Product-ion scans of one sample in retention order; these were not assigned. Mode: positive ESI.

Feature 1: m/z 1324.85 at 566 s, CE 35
idx, Ion m/z, relative abundance
1, 1306.29, 100
2, 1248.88, 33
3, 1137.03, 32

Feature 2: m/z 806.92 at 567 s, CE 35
idx, Ion m/z, relative abundance
1, 693.03, 100
2, 788.73, 96
3, 712.76, 90
4, 789.88, 57
5, 691.94, 43
6, 806.64, 22
7, 674.94, 18
8, 790.53, 18
9, 670.42, 16
10, 586.34, 16
11, 710.52, 15
12, 579.15, 15
13, 771.29, 12
14, 567.60, 12

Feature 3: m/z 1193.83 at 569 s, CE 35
idx, Ion m/z, relative abundance
1, 1079.67, 100
2, 1177.11, 55
3, 1057.61, 41
4, 964.95, 34
5, 1037.00, 29
6, 1078.70, 23

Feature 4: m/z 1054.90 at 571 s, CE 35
idx, Ion m/z, relative abundance
1, 960.81, 100
2, 939.53, 16
3, 958.53, 13
4, 940.74, 12
5, 851.81, 10
6, 978.93, 7
7, 1036.12, 6
8, 918.82, 6
9, 937.53, 4
10, 735.03, 4
11, 1037.69, 4
12, 828.80, 4
13, 921.95, 3
14, 794.95, 3

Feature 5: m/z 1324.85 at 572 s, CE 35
idx, Ion m/z, relative abundance
1, 1230.80, 100
2, 1288.87, 41
3, 1278.96, 29
4, 1191.94, 28
5, 1210.44, 18
6, 1095.84, 10
7, 1041.13, 10
8, 1078.22, 9
9, 1182.44, 7
10, 1136.81, 7

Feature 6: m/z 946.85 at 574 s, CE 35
idx, Ion m/z, relative abundance
1, 810.80, 100
2, 852.74, 32
3, 815.01, 9
4, 928.61, 9
5, 828.30, 9
6, 716.83, 6
7, 832.16, 5
8, 833.06, 3

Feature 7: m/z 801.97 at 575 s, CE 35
idx, Ion m/z, relative abundance
1, 686.75, 100
2, 783.39, 89
3, 687.81, 71
4, 707.79, 67
5, 725.87, 49
6, 784.22, 43
7, 704.96, 37
8, 784.97, 37
9, 706.89, 31
10, 758.51, 28
11, 541.50, 21
12, 669.12, 15
13, 728.46, 12
14, 743.27, 12

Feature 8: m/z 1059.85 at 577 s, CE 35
idx, Ion m/z, relative abundance
1, 944.61, 100
2, 1040.07, 78
3, 945.78, 56
4, 964.98, 42
5, 888.04, 38
6, 851.98, 32
7, 963.04, 31
8, 928.44, 28
9, 1041.93, 26
10, 652.04, 16
11, 831.22, 13
12, 986.05, 11
13, 965.83, 9
14, 907.99, 9

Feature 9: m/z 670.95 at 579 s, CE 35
idx, Ion m/z, relative abundance
1, 557.00, 100
2, 577.18, 85
3, 652.94, 70
4, 652.30, 50
5, 576.55, 46
6, 539.69, 29
7, 556.00, 23
8, 645.25, 12
9, 534.14, 12
10, 574.14, 11
11, 655.12, 10
12, 653.54, 10
13, 483.30, 8
14, 626.87, 7

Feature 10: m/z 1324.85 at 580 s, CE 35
idx, Ion m/z, relative abundance
1, 1231.08, 100
2, 1136.76, 32
3, 1172.43, 31
4, 981.85, 13
5, 1191.85, 12
6, 1182.44, 9
7, 992.79, 9
8, 959.88, 9

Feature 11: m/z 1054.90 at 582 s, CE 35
idx, Ion m/z, relative abundance
1, 960.67, 100
2, 940.75, 24
3, 939.93, 24
4, 866.91, 12
5, 958.92, 9
6, 789.69, 8
7, 882.88, 7
8, 978.69, 5
9, 961.29, 5
10, 700.85, 5
11, 999.89, 5
12, 921.90, 5
13, 640.65, 4
14, 811.67, 3

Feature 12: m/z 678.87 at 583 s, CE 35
idx, Ion m/z, relative abundance
1, 586.92, 100
2, 493.00, 8
3, 662.94, 6
4, 604.92, 6
5, 604.26, 4
6, 566.88, 3

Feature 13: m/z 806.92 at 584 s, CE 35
idx, Ion m/z, relative abundance
1, 692.39, 100
2, 788.95, 98
3, 712.88, 90
4, 693.13, 66
5, 788.04, 65
6, 789.89, 61
7, 712.21, 56
8, 729.80, 38
9, 694.86, 33
10, 781.62, 26
11, 747.46, 23
12, 619.07, 21
13, 710.67, 20
14, 730.70, 19

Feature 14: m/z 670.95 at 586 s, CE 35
idx, Ion m/z, relative abundance
1, 576.94, 100
2, 652.79, 84
3, 556.99, 78
4, 595.01, 37
5, 556.37, 25
6, 613.48, 18
7, 575.55, 17
8, 651.81, 15
9, 654.07, 15
10, 485.01, 10
11, 647.47, 10
12, 573.81, 8
13, 608.09, 7
14, 612.37, 7

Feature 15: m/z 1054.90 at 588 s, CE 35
idx, Ion m/z, relative abundance
1, 961.01, 100
2, 960.18, 46
3, 940.85, 45
4, 826.06, 17
5, 978.72, 12
6, 918.98, 11
7, 789.93, 8
8, 803.59, 8
9, 734.88, 7
10, 775.87, 6
11, 888.92, 6
12, 896.62, 5
13, 898.07, 4
14, 679.37, 4

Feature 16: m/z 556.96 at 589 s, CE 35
idx, Ion m/z, relative abundance
1, 539.75, 100
2, 443.02, 10
3, 442.38, 4

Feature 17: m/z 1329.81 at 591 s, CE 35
idx, Ion m/z, relative abundance
1, 1234.86, 100
2, 1293.45, 75
3, 1140.26, 40
4, 1252.79, 20
5, 1069.48, 18
6, 1235.57, 16

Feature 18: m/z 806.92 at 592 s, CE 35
idx, Ion m/z, relative abundance
1, 712.68, 100
2, 788.93, 49
3, 691.98, 42
4, 692.95, 30
5, 787.93, 23
6, 789.83, 15
7, 670.27, 10
8, 770.99, 8
9, 710.83, 7
10, 797.86, 6
11, 674.99, 6
12, 762.68, 5
13, 618.86, 5
14, 599.17, 5

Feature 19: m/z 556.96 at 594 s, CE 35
idx, Ion m/z, relative abundance
1, 539.84, 100
2, 539.20, 16
3, 443.05, 16
4, 463.03, 5
5, 442.27, 5

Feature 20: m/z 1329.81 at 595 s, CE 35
idx, Ion m/z, relative abundance
1, 1215.65, 100
2, 1235.09, 49
3, 1120.75, 42
4, 1142.77, 35
5, 1214.78, 29
6, 1157.16, 26
7, 1263.67, 25
8, 997.11, 24
9, 1141.90, 22
10, 1257.78, 12

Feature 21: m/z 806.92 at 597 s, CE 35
idx, Ion m/z, relative abundance
1, 712.80, 100
2, 788.91, 85
3, 693.07, 44
4, 788.22, 37
5, 579.09, 23
6, 730.47, 19
7, 618.44, 16
8, 789.73, 15
9, 692.12, 11
10, 771.25, 11
11, 671.26, 10
12, 742.32, 9
13, 619.22, 9
14, 734.65, 9

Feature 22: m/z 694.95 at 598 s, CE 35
idx, Ion m/z, relative abundance
1, 602.80, 100
2, 678.84, 51
3, 584.83, 12
4, 583.00, 8
5, 678.24, 6
6, 508.92, 3

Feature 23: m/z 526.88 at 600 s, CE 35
idx, Ion m/z, relative abundance
1, 432.90, 100
2, 412.98, 16
3, 509.07, 11
4, 432.28, 7
5, 412.36, 4

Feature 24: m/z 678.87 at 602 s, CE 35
idx, Ion m/z, relative abundance
1, 587.00, 100
2, 586.26, 10
3, 492.95, 10
4, 604.85, 9
5, 663.02, 6
6, 566.02, 3

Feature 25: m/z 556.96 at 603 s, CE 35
idx, Ion m/z, relative abundance
1, 539.86, 100
2, 539.14, 17
3, 443.04, 12
4, 442.18, 4
5, 463.06, 4

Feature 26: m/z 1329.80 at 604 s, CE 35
idx, Ion m/z, relative abundance
1, 1306.58, 100
2, 1235.98, 98
3, 1101.96, 87
4, 1151.62, 60
5, 1052.60, 39
6, 986.58, 38
7, 1213.41, 28
8, 920.91, 26
9, 1027.04, 19

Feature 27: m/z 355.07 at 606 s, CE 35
idx, Ion m/z, relative abundance
1, 267.01, 100
2, 284.98, 14
3, 336.96, 5
4, 339.11, 4

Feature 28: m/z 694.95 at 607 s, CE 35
idx, Ion m/z, relative abundance
1, 602.80, 100
2, 678.84, 38
3, 584.77, 11
4, 678.14, 8
5, 583.10, 4
6, 561.13, 3

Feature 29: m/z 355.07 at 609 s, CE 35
idx, Ion m/z, relative abundance
1, 267.00, 100
2, 284.97, 16
3, 339.09, 5
4, 336.87, 5

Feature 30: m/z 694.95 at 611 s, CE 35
idx, Ion m/z, relative abundance
1, 602.78, 100
2, 678.71, 49
3, 584.86, 13
4, 582.92, 7
5, 586.82, 3
6, 620.52, 3

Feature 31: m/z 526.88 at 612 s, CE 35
idx, Ion m/z, relative abundance
1, 432.91, 100
2, 413.01, 15
3, 509.08, 11

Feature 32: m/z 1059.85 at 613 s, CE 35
idx, Ion m/z, relative abundance
1, 944.99, 100
2, 813.59, 87
3, 831.15, 45
4, 965.05, 44
5, 965.85, 43
6, 945.94, 42
7, 791.26, 38
8, 1042.62, 37
9, 1010.44, 34
10, 757.82, 26
11, 949.48, 25
12, 766.79, 19
13, 725.04, 14
14, 988.98, 13

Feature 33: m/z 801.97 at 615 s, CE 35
idx, Ion m/z, relative abundance
1, 707.69, 100
2, 688.12, 66
3, 783.63, 59
4, 706.85, 50
5, 687.15, 36
6, 784.57, 28
7, 790.47, 15
8, 613.13, 12
9, 573.57, 12
10, 725.97, 10
11, 708.80, 9
12, 724.97, 9
13, 571.76, 9
14, 765.78, 7

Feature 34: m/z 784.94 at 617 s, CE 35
idx, Ion m/z, relative abundance
1, 766.25, 100
2, 690.64, 99
3, 669.99, 83
4, 670.79, 60
5, 767.06, 41
6, 708.48, 33
7, 691.25, 29
8, 505.39, 23
9, 668.86, 18
10, 686.62, 17
11, 762.02, 16
12, 767.90, 12
13, 689.18, 12
14, 596.82, 11

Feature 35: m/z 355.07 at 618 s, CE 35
idx, Ion m/z, relative abundance
1, 266.95, 100
2, 284.87, 14
3, 336.97, 5
4, 339.15, 4

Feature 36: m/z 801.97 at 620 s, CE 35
idx, Ion m/z, relative abundance
1, 686.89, 100
2, 707.22, 93
3, 687.96, 91
4, 707.91, 72
5, 783.89, 49
6, 704.92, 29
7, 765.93, 27
8, 783.06, 27
9, 573.45, 19
10, 784.86, 15
11, 725.50, 13
12, 657.07, 12
13, 666.00, 12
14, 670.40, 12

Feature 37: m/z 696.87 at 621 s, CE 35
idx, Ion m/z, relative abundance
1, 602.83, 100
2, 678.73, 47
3, 584.70, 9
4, 582.95, 8
5, 696.91, 5
6, 582.18, 4

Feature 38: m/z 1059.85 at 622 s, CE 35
idx, Ion m/z, relative abundance
1, 945.77, 100
2, 965.74, 56
3, 944.74, 49
4, 963.86, 43
5, 1002.35, 30
6, 1019.11, 27
7, 830.93, 19
8, 651.19, 18
9, 983.65, 16
10, 1040.98, 15
11, 916.56, 14
12, 1029.65, 14
13, 506.27, 12
14, 808.63, 11

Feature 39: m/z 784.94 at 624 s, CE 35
idx, Ion m/z, relative abundance
1, 766.95, 100
2, 690.82, 83
3, 671.05, 82
4, 670.13, 48
5, 765.97, 24
6, 708.03, 23
7, 767.73, 20
8, 689.76, 18
9, 652.17, 13
10, 708.87, 12
11, 784.58, 11
12, 626.06, 10
13, 727.12, 9
14, 672.98, 8

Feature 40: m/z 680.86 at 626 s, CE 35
idx, Ion m/z, relative abundance
1, 586.83, 100
2, 604.75, 11
3, 492.88, 9
4, 662.89, 6
5, 545.03, 3

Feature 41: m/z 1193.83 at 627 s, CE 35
idx, Ion m/z, relative abundance
1, 1099.25, 100
2, 1174.74, 50
3, 1157.34, 44
4, 1098.38, 41
5, 1056.84, 39
6, 1084.00, 23
7, 1078.12, 21
8, 1079.68, 17
9, 1005.70, 13

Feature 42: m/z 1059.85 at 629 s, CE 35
idx, Ion m/z, relative abundance
1, 965.65, 100
2, 1027.35, 75
3, 945.69, 74
4, 1041.90, 72
5, 944.94, 60
6, 864.75, 51
7, 1022.73, 36
8, 922.78, 29
9, 779.23, 27
10, 858.94, 16
11, 1040.17, 16
12, 888.32, 12
13, 832.29, 8
14, 940.44, 8

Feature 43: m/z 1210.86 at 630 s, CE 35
idx, Ion m/z, relative abundance
1, 1116.59, 100
2, 950.62, 35
3, 1115.04, 35
4, 1095.73, 35
5, 1135.03, 29
6, 1096.64, 23
7, 1115.73, 15
8, 1078.52, 13
9, 979.09, 13
10, 1025.15, 11
11, 718.26, 10
12, 1002.37, 10

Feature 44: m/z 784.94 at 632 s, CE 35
idx, Ion m/z, relative abundance
1, 670.01, 100
2, 766.81, 98
3, 690.88, 92
4, 670.86, 71
5, 690.20, 59
6, 765.84, 35
7, 649.16, 28
8, 767.60, 17
9, 596.84, 15
10, 764.65, 13
11, 784.90, 13
12, 727.30, 10
13, 756.68, 10
14, 671.75, 9

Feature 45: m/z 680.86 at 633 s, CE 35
idx, Ion m/z, relative abundance
1, 586.86, 100
2, 604.64, 12
3, 492.94, 8
4, 662.70, 7

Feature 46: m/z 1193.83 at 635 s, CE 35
idx, Ion m/z, relative abundance
1, 1099.63, 100
2, 965.02, 53
3, 1078.95, 42
4, 910.58, 36
5, 894.19, 26
6, 1005.90, 18
7, 781.64, 18
8, 1022.58, 18
9, 1174.84, 7

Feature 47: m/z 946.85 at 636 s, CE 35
idx, Ion m/z, relative abundance
1, 810.86, 100
2, 852.74, 47
3, 717.05, 25
4, 831.64, 7
5, 928.52, 6
6, 814.97, 6
7, 810.08, 6
8, 827.69, 6
9, 870.45, 5
10, 857.03, 4
11, 832.30, 4
12, 740.87, 3
13, 828.35, 3
14, 758.36, 3

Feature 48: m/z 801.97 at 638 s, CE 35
idx, Ion m/z, relative abundance
1, 707.97, 100
2, 687.06, 60
3, 687.96, 38
4, 707.17, 38
5, 783.43, 28
6, 669.96, 22
7, 709.03, 20
8, 573.32, 17
9, 541.83, 15
10, 705.72, 15
11, 784.06, 13
12, 785.01, 13
13, 725.45, 12
14, 632.12, 9

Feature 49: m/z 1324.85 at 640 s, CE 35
idx, Ion m/z, relative abundance
1, 1230.73, 100
2, 1210.72, 58
3, 1209.77, 46
4, 1248.54, 43
5, 1064.42, 21
6, 1094.57, 19
7, 1305.11, 16
8, 876.81, 14
9, 1189.07, 12
10, 680.81, 10
11, 1173.97, 10
12, 1229.50, 8
13, 1306.30, 8
14, 1037.73, 5

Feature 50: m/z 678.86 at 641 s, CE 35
idx, Ion m/z, relative abundance
1, 586.89, 100
2, 586.23, 19
3, 604.91, 11
4, 492.94, 10
5, 662.97, 6

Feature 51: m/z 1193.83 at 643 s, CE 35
idx, Ion m/z, relative abundance
1, 1078.86, 100
2, 967.31, 93
3, 1079.72, 70
4, 713.34, 60
5, 1118.06, 35
6, 1174.91, 22
7, 1095.27, 18
8, 1099.89, 16

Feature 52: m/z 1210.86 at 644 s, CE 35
idx, Ion m/z, relative abundance
1, 1116.66, 100
2, 1045.06, 16
3, 1079.33, 12
4, 958.86, 10
5, 1095.64, 10
6, 671.07, 9
7, 818.10, 9
8, 930.82, 8
9, 1096.98, 8
10, 1022.36, 7
11, 1107.79, 6
12, 929.07, 6
13, 982.65, 6
14, 1152.93, 5

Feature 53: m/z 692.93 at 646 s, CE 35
idx, Ion m/z, relative abundance
1, 598.98, 100
2, 675.82, 75
3, 675.04, 40
4, 579.10, 37
5, 674.39, 37
6, 578.20, 24
7, 693.06, 22
8, 598.23, 20
9, 560.56, 10
10, 616.57, 10
11, 556.99, 9
12, 544.30, 8
13, 389.19, 8
14, 646.82, 8

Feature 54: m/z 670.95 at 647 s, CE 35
idx, Ion m/z, relative abundance
1, 576.85, 100
2, 557.01, 51
3, 652.81, 42
4, 575.86, 21
5, 556.36, 18
6, 594.96, 16
7, 652.01, 14
8, 594.16, 13
9, 575.01, 12
10, 670.94, 9
11, 480.83, 8
12, 629.14, 8
13, 653.81, 8
14, 487.11, 7

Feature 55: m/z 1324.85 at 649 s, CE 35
idx, Ion m/z, relative abundance
1, 1230.93, 100
2, 1230.32, 83
3, 1021.83, 79
4, 1077.82, 77
5, 1248.55, 30
6, 1210.05, 28
7, 970.79, 27
8, 1115.62, 25
9, 769.86, 20
10, 1136.32, 18
11, 1188.80, 17
12, 1158.63, 15
13, 1290.11, 15
14, 1237.64, 14

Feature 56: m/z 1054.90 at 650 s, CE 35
idx, Ion m/z, relative abundance
1, 960.89, 100
2, 978.61, 47
3, 866.72, 33
4, 940.93, 27
5, 960.28, 18
6, 888.94, 9
7, 828.69, 8
8, 774.58, 7
9, 825.80, 7
10, 922.23, 7
11, 826.53, 6
12, 939.92, 6
13, 996.43, 6
14, 628.58, 5

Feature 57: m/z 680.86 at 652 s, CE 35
idx, Ion m/z, relative abundance
1, 586.87, 100
2, 604.78, 10
3, 492.95, 9
4, 662.73, 5
5, 604.13, 4

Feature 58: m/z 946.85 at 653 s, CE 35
idx, Ion m/z, relative abundance
1, 810.88, 100
2, 852.84, 38
3, 716.77, 12
4, 831.77, 6
5, 870.49, 4
6, 814.90, 4
7, 828.97, 4
8, 833.06, 4
9, 758.98, 3

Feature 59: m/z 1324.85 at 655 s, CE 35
idx, Ion m/z, relative abundance
1, 1230.62, 100
2, 1210.52, 43
3, 1229.34, 36
4, 1095.91, 17
5, 1250.64, 16
6, 1154.74, 11
7, 1175.04, 10
8, 1184.23, 10
9, 1247.72, 8
10, 1248.71, 7
11, 1154.04, 7
12, 1077.86, 7
13, 1042.09, 6
14, 1157.83, 5

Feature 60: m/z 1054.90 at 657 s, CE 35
idx, Ion m/z, relative abundance
1, 960.77, 100
2, 940.39, 21
3, 978.71, 18
4, 941.11, 17
5, 888.94, 10
6, 958.45, 6
7, 794.86, 5
8, 700.27, 5
9, 866.62, 5
10, 773.01, 4
11, 793.87, 4
12, 918.49, 4
13, 812.65, 4
14, 826.95, 3

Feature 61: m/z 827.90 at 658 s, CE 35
idx, Ion m/z, relative abundance
1, 734.77, 100
2, 811.45, 61
3, 810.34, 60
4, 713.99, 55
5, 714.95, 44
6, 697.83, 27
7, 792.29, 16
8, 733.80, 14
9, 732.62, 14
10, 731.96, 13
11, 809.29, 13
12, 752.51, 12
13, 812.34, 10
14, 791.46, 10

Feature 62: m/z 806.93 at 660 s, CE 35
idx, Ion m/z, relative abundance
1, 712.82, 100
2, 788.79, 41
3, 692.92, 39
4, 692.12, 29
5, 788.07, 25
6, 789.72, 24
7, 730.90, 19
8, 749.29, 16
9, 694.94, 14
10, 578.32, 14
11, 675.92, 13
12, 675.23, 13
13, 670.03, 10
14, 806.56, 10

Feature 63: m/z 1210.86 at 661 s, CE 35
idx, Ion m/z, relative abundance
1, 1116.79, 100
2, 1096.60, 99
3, 1022.81, 40
4, 1044.74, 31
5, 1136.79, 30
6, 1074.02, 24
7, 1079.80, 23
8, 980.86, 22
9, 1134.63, 19
10, 888.59, 14
11, 1193.16, 8
12, 1059.50, 8
13, 1190.38, 7
14, 926.81, 4

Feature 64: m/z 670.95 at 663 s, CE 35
idx, Ion m/z, relative abundance
1, 577.08, 100
2, 576.37, 77
3, 653.05, 38
4, 556.94, 30
5, 594.39, 21
6, 652.16, 21
7, 502.89, 19
8, 555.94, 17
9, 608.58, 15
10, 484.92, 14
11, 512.15, 14
12, 505.00, 13
13, 501.99, 11
14, 393.05, 10

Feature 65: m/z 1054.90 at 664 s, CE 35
idx, Ion m/z, relative abundance
1, 960.77, 100
2, 940.87, 21
3, 978.56, 20
4, 866.94, 13
5, 958.86, 5
6, 812.54, 5
7, 939.75, 4
8, 1037.14, 4
9, 826.10, 4
10, 961.44, 4
11, 918.44, 4

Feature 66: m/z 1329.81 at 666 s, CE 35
idx, Ion m/z, relative abundance
1, 1216.00, 100
2, 1101.17, 76
3, 1293.05, 54
4, 1178.37, 47
5, 954.77, 47
6, 1235.56, 39
7, 1191.58, 38
8, 1120.81, 36
9, 1215.30, 30
10, 986.69, 25
11, 1234.59, 25
12, 1100.53, 21
13, 1141.48, 18
14, 1253.14, 17

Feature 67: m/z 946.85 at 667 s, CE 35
idx, Ion m/z, relative abundance
1, 810.87, 100
2, 852.86, 21
3, 716.91, 16
4, 832.14, 7
5, 828.46, 5
6, 814.89, 4
7, 758.78, 4
8, 827.78, 4

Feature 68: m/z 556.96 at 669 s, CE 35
idx, Ion m/z, relative abundance
1, 539.72, 100
2, 442.98, 5

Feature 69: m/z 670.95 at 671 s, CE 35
idx, Ion m/z, relative abundance
1, 576.98, 100
2, 653.00, 20
3, 556.50, 15
4, 652.38, 10
5, 504.88, 10
6, 594.94, 9
7, 662.16, 5
8, 557.22, 5
9, 612.59, 4
10, 611.00, 4
11, 534.87, 4
12, 576.19, 4
13, 574.62, 4
14, 534.21, 4

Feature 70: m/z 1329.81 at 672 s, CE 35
idx, Ion m/z, relative abundance
1, 1214.83, 100
2, 1234.62, 55
3, 1256.62, 36
4, 921.94, 30
5, 1064.93, 28
6, 1303.33, 24
7, 1226.91, 15
8, 1100.68, 11
9, 986.98, 8

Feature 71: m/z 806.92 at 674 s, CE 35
idx, Ion m/z, relative abundance
1, 712.99, 100
2, 692.37, 87
3, 693.16, 41
4, 712.37, 40
5, 788.46, 33
6, 789.14, 31
7, 765.43, 15
8, 674.83, 15
9, 694.93, 10
10, 730.92, 10
11, 603.19, 9
12, 747.65, 9
13, 775.17, 8
14, 579.03, 8

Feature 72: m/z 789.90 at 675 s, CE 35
idx, Ion m/z, relative abundance
1, 675.97, 100
2, 771.72, 89
3, 694.99, 83
4, 674.98, 68
5, 695.91, 53
6, 772.99, 25
7, 600.89, 25
8, 790.00, 21
9, 770.51, 21
10, 748.42, 17
11, 751.30, 16
12, 713.91, 15
13, 658.12, 14
14, 619.68, 11

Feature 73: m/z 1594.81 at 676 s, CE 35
idx, Ion m/z, relative abundance
1, 1500.68, 100

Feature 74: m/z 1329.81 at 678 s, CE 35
idx, Ion m/z, relative abundance
1, 1234.81, 100
2, 1311.60, 35
3, 1046.67, 28
4, 1173.46, 21
5, 1101.13, 20
6, 1197.15, 13
7, 1232.24, 13
8, 1101.94, 7

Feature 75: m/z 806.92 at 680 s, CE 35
idx, Ion m/z, relative abundance
1, 712.81, 100
2, 788.74, 89
3, 692.94, 81
4, 692.04, 49
5, 711.81, 39
6, 675.07, 34
7, 736.94, 22
8, 789.91, 22
9, 730.63, 21
10, 770.53, 20
11, 618.85, 18
12, 658.71, 17
13, 579.03, 16
14, 675.93, 13

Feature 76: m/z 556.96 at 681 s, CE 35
idx, Ion m/z, relative abundance
1, 539.85, 100
2, 539.09, 14
3, 443.08, 8

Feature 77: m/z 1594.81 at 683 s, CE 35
idx, Ion m/z, relative abundance
1, 1500.66, 100
2, 1312.31, 15

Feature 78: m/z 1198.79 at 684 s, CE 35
idx, Ion m/z, relative abundance
1, 1104.51, 100
2, 1084.82, 40
3, 1010.61, 22
4, 1122.62, 22
5, 1062.77, 17
6, 1105.14, 15
7, 951.95, 13
8, 1165.80, 12
9, 1009.70, 11
10, 1102.57, 10
11, 1033.21, 10
12, 721.86, 9
13, 1068.83, 7
14, 1162.17, 7

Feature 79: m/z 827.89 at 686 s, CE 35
idx, Ion m/z, relative abundance
1, 810.91, 100
2, 715.02, 75
3, 734.90, 72
4, 734.12, 46
5, 697.89, 45
6, 714.00, 35
7, 811.82, 35
8, 810.09, 24
9, 589.18, 21
10, 791.90, 20
11, 732.74, 19
12, 828.16, 14
13, 640.84, 12
14, 715.87, 11

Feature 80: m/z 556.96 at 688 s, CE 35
idx, Ion m/z, relative abundance
1, 539.85, 100
2, 539.15, 17
3, 443.08, 7
4, 442.33, 3

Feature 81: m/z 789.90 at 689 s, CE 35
idx, Ion m/z, relative abundance
1, 696.01, 100
2, 771.82, 44
3, 675.09, 36
4, 694.84, 35
5, 675.99, 29
6, 770.96, 25
7, 772.86, 24
8, 712.28, 23
9, 693.84, 19
10, 661.89, 14
11, 758.78, 14
12, 653.41, 13
13, 601.11, 12
14, 789.81, 11

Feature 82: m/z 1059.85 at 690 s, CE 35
idx, Ion m/z, relative abundance
1, 962.89, 100
2, 965.79, 85
3, 871.93, 73
4, 945.55, 52
5, 964.62, 46
6, 944.73, 42
7, 982.88, 34
8, 869.93, 32
9, 874.09, 20
10, 941.86, 20
11, 1049.90, 19
12, 722.58, 18
13, 893.78, 17
14, 923.21, 17

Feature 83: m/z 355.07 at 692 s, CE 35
idx, Ion m/z, relative abundance
1, 267.01, 100
2, 284.86, 14
3, 338.96, 4
4, 336.99, 3

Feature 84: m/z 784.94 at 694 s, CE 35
idx, Ion m/z, relative abundance
1, 690.92, 100
2, 670.91, 65
3, 765.78, 28
4, 766.89, 28
5, 669.77, 26
6, 690.28, 14
7, 708.51, 12
8, 767.96, 11
9, 648.89, 10
10, 596.87, 9
11, 709.16, 8
12, 775.83, 7
13, 668.34, 7
14, 619.05, 6

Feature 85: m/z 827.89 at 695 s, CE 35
idx, Ion m/z, relative abundance
1, 810.82, 100
2, 734.92, 66
3, 714.80, 44
4, 811.86, 32
5, 809.72, 23
6, 734.10, 17
7, 697.74, 16
8, 791.95, 12
9, 791.17, 10
10, 640.62, 9
11, 713.79, 8
12, 466.32, 8
13, 793.15, 8
14, 771.46, 7

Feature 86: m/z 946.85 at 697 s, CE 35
idx, Ion m/z, relative abundance
1, 810.80, 100
2, 852.80, 65
3, 716.82, 9
4, 828.09, 7
5, 832.34, 6
6, 758.76, 5

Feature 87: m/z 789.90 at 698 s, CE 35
idx, Ion m/z, relative abundance
1, 675.38, 100
2, 772.06, 97
3, 696.02, 63
4, 695.03, 52
5, 789.91, 36
6, 771.12, 34
7, 674.43, 22
8, 773.00, 22
9, 676.13, 21
10, 561.99, 15
11, 673.67, 13
12, 712.85, 13
13, 748.45, 11
14, 560.80, 11

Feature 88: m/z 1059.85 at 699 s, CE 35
idx, Ion m/z, relative abundance
1, 965.96, 100
2, 965.13, 89
3, 944.74, 52
4, 1041.46, 39
5, 923.28, 35
6, 808.16, 29
7, 962.56, 26
8, 855.75, 25
9, 1042.92, 24
10, 832.25, 18
11, 852.24, 17
12, 798.31, 16
13, 970.80, 16
14, 871.19, 16

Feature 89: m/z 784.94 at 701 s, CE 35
idx, Ion m/z, relative abundance
1, 690.90, 100
2, 670.97, 78
3, 669.96, 70
4, 690.13, 64
5, 766.92, 30
6, 708.48, 28
7, 765.87, 22
8, 649.16, 21
9, 688.83, 20
10, 581.06, 8
11, 615.07, 8
12, 672.90, 8
13, 767.76, 8
14, 676.95, 7

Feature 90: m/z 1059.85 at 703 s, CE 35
idx, Ion m/z, relative abundance
1, 945.73, 100
2, 965.59, 75
3, 944.65, 59
4, 871.74, 44
5, 964.82, 27
6, 799.91, 25
7, 1041.78, 17
8, 1040.87, 14
9, 780.12, 14
10, 889.15, 14
11, 778.83, 12
12, 671.60, 10
13, 790.07, 10
14, 908.85, 9

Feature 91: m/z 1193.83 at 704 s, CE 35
idx, Ion m/z, relative abundance
1, 1079.70, 100
2, 1081.29, 29
3, 1057.97, 20
4, 1099.51, 17
5, 1074.18, 14
6, 1097.76, 14
7, 1100.23, 12
8, 1029.50, 11
9, 913.85, 10
10, 1177.04, 9
11, 931.53, 9
12, 1109.22, 5
13, 966.30, 4
14, 819.96, 4

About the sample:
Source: Homo sapiens
Instrument: Thermo LTQ XL
Study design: In-gel proteomic characterization of pooled exercise-induced sweat to deepen coverage of the sweat protein content. Pooled sweat was separated on two SDS-PAGE gels with different loading (peptide-based vs protein-based), and gel slices were analysed.
Run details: fraction: gel slice E; treatment: exercise on treadmill; method: gel loaded with 2ug_Protein; material: sweat
Title: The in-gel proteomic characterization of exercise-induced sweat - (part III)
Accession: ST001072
